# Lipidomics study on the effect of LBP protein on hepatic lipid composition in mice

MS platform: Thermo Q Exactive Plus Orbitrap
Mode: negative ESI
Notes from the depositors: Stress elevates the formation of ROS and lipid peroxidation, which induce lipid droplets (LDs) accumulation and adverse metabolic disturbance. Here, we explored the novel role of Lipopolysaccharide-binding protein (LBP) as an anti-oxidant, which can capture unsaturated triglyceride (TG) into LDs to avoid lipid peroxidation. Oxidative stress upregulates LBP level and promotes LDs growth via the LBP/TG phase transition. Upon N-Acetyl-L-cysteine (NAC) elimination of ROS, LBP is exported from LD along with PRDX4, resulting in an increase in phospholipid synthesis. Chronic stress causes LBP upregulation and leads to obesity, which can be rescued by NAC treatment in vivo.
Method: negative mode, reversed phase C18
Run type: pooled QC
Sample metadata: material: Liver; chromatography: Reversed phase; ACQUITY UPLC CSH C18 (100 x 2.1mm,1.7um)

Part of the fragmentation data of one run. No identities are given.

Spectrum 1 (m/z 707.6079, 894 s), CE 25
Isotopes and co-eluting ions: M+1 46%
90.9790	45
116.8959	42
227.0997	100
311.7599	55
411.8990	53
674.8781	55

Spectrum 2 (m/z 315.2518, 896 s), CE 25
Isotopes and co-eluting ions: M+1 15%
112.9836	4
122.8920	1
126.9024	2
126.9220	1
168.0389	2
178.9448	2
178.9566	2
182.1711	1
184.9097	1
211.9769	1
219.8017	1
237.2773	1
246.9424	3
287.2214	3
297.2402	2
315.2516	100

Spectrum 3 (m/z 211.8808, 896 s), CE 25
126.9031	100
211.8806	23

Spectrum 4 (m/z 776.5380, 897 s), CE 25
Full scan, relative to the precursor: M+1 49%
126.9032	100
301.5433	6

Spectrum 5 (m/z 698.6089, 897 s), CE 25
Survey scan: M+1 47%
292.2708	18
315.3054	17
325.6564	17
338.3414	38
341.1485	20
349.1747	17
364.3546	52
652.6068	100
665.3247	19

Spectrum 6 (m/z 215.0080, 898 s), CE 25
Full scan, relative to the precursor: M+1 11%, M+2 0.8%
214.9590	1
215.0077	100
215.0464	1
215.0562	1

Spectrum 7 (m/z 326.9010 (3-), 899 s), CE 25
96.9067	4
102.9469	19
118.7248	4
144.8961	5
146.8992	7
146.9366	100
190.8882	6
190.9261	93
227.5282	8
227.5492	4
258.9151	4
280.8557	5
283.9947	4
301.5402	9

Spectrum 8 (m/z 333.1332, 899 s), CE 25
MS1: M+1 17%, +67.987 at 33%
95.9697	2
110.9372	2
112.9837	12
174.9546	3
196.8824	10
265.1458	100

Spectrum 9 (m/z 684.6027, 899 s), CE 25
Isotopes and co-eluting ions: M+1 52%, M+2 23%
330.2769	87
369.1383	79
489.9499	88
684.5997	100

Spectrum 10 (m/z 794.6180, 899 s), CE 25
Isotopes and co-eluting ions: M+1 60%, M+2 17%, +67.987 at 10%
126.9039	2
219.0638	7
764.5714	12
779.5940	100
794.6175	61

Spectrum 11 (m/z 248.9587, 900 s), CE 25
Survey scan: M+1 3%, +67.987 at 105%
112.9838	100
136.9078	2
180.9111	8

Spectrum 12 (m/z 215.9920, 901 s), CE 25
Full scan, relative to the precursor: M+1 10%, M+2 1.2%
125.8713	1
144.0071	2
157.8611	1
215.9917	100

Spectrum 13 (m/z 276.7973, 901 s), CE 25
110.9368	1
126.9031	37
150.1681	1
174.9544	1
204.9390	1
209.0812	1
276.7971	100

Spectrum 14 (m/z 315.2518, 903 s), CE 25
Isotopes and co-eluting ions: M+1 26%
76.0412	2
112.9838	4
126.9032	2
178.8957	2
178.9552	2
246.9418	3
287.2196	2
297.2418	2
315.2516	100

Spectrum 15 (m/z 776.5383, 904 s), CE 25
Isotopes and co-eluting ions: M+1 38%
79.8921	3
110.9256	4
112.9837	27
126.9032	100
253.1069	4
278.1234	3
327.0176	3
411.8168	3

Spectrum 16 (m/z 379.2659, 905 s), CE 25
146.9591	4
174.9542	100
242.9417	13

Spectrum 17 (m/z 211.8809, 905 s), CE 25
126.9032	100
211.8807	23

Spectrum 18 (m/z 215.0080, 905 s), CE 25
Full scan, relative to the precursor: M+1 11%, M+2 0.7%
214.9596	1
214.9688	1
215.0078	100
215.0466	1
215.0573	1

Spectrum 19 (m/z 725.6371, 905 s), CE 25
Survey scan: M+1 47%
112.9837	99
124.9753	59
248.9570	100
345.4181	60
655.4515	58

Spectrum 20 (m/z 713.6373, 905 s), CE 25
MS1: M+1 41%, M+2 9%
76.7381	64
88.3309	63
92.1995	60
106.5690	71
116.4669	65
118.2728	96
130.1066	74
164.6836	76
259.0538	62
301.5455	100
334.5769	66
456.1304	67

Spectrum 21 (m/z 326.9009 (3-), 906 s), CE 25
77.1876	3
77.7365	3
82.8999	4
102.9469	15
110.9304	4
122.8061	4
143.3604	4
146.8986	6
146.9367	100
162.5595	3
168.0361	4
190.9261	80
228.7189	5
243.4773	4
280.8534	5
301.5418	5
308.9390	4
400.6933	4
514.8499	4
559.3854	4
902.1520	4

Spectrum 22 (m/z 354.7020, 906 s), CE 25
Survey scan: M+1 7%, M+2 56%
126.9031	71
144.8943	5
300.3729	3
354.7019	100

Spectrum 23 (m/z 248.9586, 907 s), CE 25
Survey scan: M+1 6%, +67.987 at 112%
112.9838	100
180.9111	9

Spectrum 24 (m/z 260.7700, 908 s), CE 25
125.0955	16
126.9032	100
187.0960	28
260.7699	90

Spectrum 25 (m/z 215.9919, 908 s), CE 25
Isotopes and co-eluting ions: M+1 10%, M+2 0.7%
125.8719	1
144.0071	2
215.9918	100

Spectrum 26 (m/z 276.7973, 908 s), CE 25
126.9032	38
174.9543	1
176.1923	1
183.8244	1
204.9350	2
276.7972	100

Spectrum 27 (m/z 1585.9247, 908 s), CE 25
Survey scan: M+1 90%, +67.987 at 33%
91.9918	24
95.9505	23
230.8377	32
236.0390	24
279.2303	100
302.2086	24
384.4149	28
388.9707	26
403.7887	28
634.3444	32
853.4285	36
1304.5328	27

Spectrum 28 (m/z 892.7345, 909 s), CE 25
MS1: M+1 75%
105.9194	5
126.9034	6
228.7723	11
238.1628	6
283.2410	29
327.2311	100
495.0264	6

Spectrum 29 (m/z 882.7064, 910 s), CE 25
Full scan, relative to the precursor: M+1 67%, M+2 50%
121.0820	100
197.2130	81
316.3794	82
408.4681	91

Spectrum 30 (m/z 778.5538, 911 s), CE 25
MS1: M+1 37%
110.9330	4
112.9842	3
126.9031	100
148.1213	3
182.0553	3
255.2318	4
347.9043	3
434.7920	3
634.7534	3

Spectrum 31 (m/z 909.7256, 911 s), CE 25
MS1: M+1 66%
75.0527	64
110.9282	87
162.8853	81
168.0261	70
229.2882	100
770.0125	73

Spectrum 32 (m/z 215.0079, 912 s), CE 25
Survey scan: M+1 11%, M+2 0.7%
214.9595	1
215.0078	100
215.0468	1
215.0571	1

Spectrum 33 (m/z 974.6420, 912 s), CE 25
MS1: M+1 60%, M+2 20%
126.9032	100

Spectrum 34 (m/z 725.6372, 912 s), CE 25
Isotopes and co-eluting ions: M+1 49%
110.9258	42
112.9836	100
135.8372	41
144.8860	61
227.2450	91
227.2703	97
248.9597	82
256.7379	48
380.4509	55
584.7095	57

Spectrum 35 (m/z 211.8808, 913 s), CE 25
126.9031	100
211.8807	21

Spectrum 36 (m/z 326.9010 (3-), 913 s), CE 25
98.2602	5
102.9470	19
112.9837	5
146.8992	9
146.9367	100
147.3796	5
173.5295	4
181.3145	5
190.8874	6
190.9260	98
236.8873	5
648.8873	5

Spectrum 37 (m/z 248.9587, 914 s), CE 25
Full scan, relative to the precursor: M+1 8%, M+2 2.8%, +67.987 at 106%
112.9838	100
136.9079	3
180.9110	7

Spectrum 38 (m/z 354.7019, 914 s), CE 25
126.9031	82
141.9185	5
172.9882	4
354.7010	100

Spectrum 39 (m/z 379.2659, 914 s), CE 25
146.9594	6
174.9542	100
175.2196	2
242.9412	14
265.1429	4

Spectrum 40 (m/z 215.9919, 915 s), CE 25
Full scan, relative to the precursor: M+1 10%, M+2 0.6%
125.8714	1
144.0071	2
157.8614	1
215.9919	100

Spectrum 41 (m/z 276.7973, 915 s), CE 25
126.9031	39
135.8982	1
144.8984	1
209.0762	1
228.1866	1
228.2089	2
276.7971	100

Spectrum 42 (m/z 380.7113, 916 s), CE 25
122.1536	8
126.9030	100
131.0191	9
144.8821	8
226.7452	28
244.8866	9
380.7091	50

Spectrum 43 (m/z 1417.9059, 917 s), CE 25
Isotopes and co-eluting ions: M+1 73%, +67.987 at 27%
110.9283	34
253.2155	46
279.2298	100
415.2236	57
827.4266	28
918.7635	24
1417.8947	80

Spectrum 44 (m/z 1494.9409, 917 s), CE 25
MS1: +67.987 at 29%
78.9572	5
152.9939	20
228.7597	2
228.7811	2
254.9446	3
279.2308	100
280.2355	3
303.2311	16
415.2228	26
416.2306	2
439.2246	4
591.2095	2
853.4329	17
877.4351	17
1222.0762	2

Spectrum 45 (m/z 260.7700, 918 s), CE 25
125.0953	9
126.9031	100
185.9591	2
187.0961	21
214.9248	2
260.7699	80

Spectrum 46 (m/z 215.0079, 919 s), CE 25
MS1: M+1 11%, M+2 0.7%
214.9590	1
215.0078	100
215.0470	1
215.0565	1
215.1269	1

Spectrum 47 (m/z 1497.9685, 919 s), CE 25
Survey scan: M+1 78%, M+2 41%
78.9573	20
110.9309	3
131.9433	3
152.9938	34
228.9696	3
267.1479	3
279.2309	100
280.2339	23
303.2321	3
329.2487	3
415.2233	36
416.2244	9
433.2332	13
649.4025	3
689.0941	3
695.4636	10
696.4658	5
743.4460	5
744.4748	5
745.4752	5
791.4786	3

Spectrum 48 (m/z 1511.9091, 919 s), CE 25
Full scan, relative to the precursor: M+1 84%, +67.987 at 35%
87.6484	13
106.6780	9
110.9323	9
133.7393	11
137.1725	10
144.8950	13
152.9934	14
156.6014	9
201.0094	10
229.6902	14
253.2150	22
279.2308	100
307.8001	10
415.2235	24
654.5533	10
827.4061	25
853.4226	23
1175.8203	12
1443.9056	44

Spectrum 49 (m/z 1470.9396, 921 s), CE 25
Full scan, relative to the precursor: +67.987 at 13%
78.9573	4
152.9939	19
279.2309	100
280.2353	4
415.2228	31
591.2092	3
751.4906	3
853.4344	33
854.4297	4
1470.9386	5

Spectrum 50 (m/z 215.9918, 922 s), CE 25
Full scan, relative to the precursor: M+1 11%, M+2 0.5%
144.0069	2
215.9913	100

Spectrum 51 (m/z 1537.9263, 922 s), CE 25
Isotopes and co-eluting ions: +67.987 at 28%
82.7716	19
87.6532	18
116.8403	16
231.9837	23
279.2311	100
415.2250	25
886.8080	21
1190.4474	21
1443.1923	22
1469.9288	28

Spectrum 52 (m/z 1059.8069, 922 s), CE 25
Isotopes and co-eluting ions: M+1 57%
93.9195	15
95.9093	16
133.9640	16
215.8300	15
221.8402	15
227.9813	17
229.9337	26
283.2610	36
303.2310	100
335.9421	17

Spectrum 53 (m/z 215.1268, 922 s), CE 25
214.9581	1
215.0078	100
215.1264	1

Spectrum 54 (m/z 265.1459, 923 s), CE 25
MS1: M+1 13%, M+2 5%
96.9584	6
265.1460	100

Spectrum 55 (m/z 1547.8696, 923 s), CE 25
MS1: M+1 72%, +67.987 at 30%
78.9573	16
88.3249	7
96.9581	11
127.5504	6
152.9945	29
213.0008	8
279.2314	100
280.2354	26
415.2222	34
416.2240	10
433.2285	11
623.1414	22
678.1567	8
695.4604	14
696.4658	22
913.1993	7
977.4188	12
1054.7454	10

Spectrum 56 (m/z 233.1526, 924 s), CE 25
78.9574	4
97.0642	15
99.9241	6
100.9243	10
115.9192	6
116.9184	13
117.9268	4
144.8428	3
144.9510	5
145.9215	5
158.9301	3
159.0643	42
176.9401	11
187.9339	7
188.9406	23
219.9235	3
233.1528	100

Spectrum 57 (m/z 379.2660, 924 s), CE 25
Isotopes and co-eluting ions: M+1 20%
78.6592	38
98.4045	33
110.9240	44
121.3705	35
227.3619	100
301.5269	49

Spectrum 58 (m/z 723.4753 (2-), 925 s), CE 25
152.9939	7
279.2310	100
415.2229	17
592.3618	3
723.4767	5

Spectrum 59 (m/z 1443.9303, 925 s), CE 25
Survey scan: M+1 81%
94.0994	40
168.1595	38
180.9187	40
230.7389	40
279.2312	100
358.2608	44
372.7337	39
506.7094	43
667.6689	41
773.9689	43
860.8243	44
893.7673	55
1389.5496	53

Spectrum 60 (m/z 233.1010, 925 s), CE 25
78.9574	18
96.9679	11
96.9756	8
97.0642	46
99.9235	11
100.9240	27
101.9321	11
115.9193	15
116.9191	32
117.9264	17
144.9516	10
145.9220	11
158.9289	8
159.0643	100
176.9405	34
187.9332	23
188.9405	63
233.1008	38

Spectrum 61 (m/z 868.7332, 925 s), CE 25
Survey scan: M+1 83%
88.6075	24
90.5884	21
93.3843	23
98.2668	30
140.2415	25
301.5256	100
301.5672	37
303.2302	92

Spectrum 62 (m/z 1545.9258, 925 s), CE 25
86.6146	29
152.9944	27
164.4853	25
189.7192	28
205.4266	26
210.4300	29
279.2305	100
339.3444	25
355.9175	30
401.3846	35
415.2234	56
452.1091	28
689.9471	27
1017.8075	31
1108.5308	36

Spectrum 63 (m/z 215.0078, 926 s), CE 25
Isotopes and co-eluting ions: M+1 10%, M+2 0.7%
214.9590	1
215.0078	100
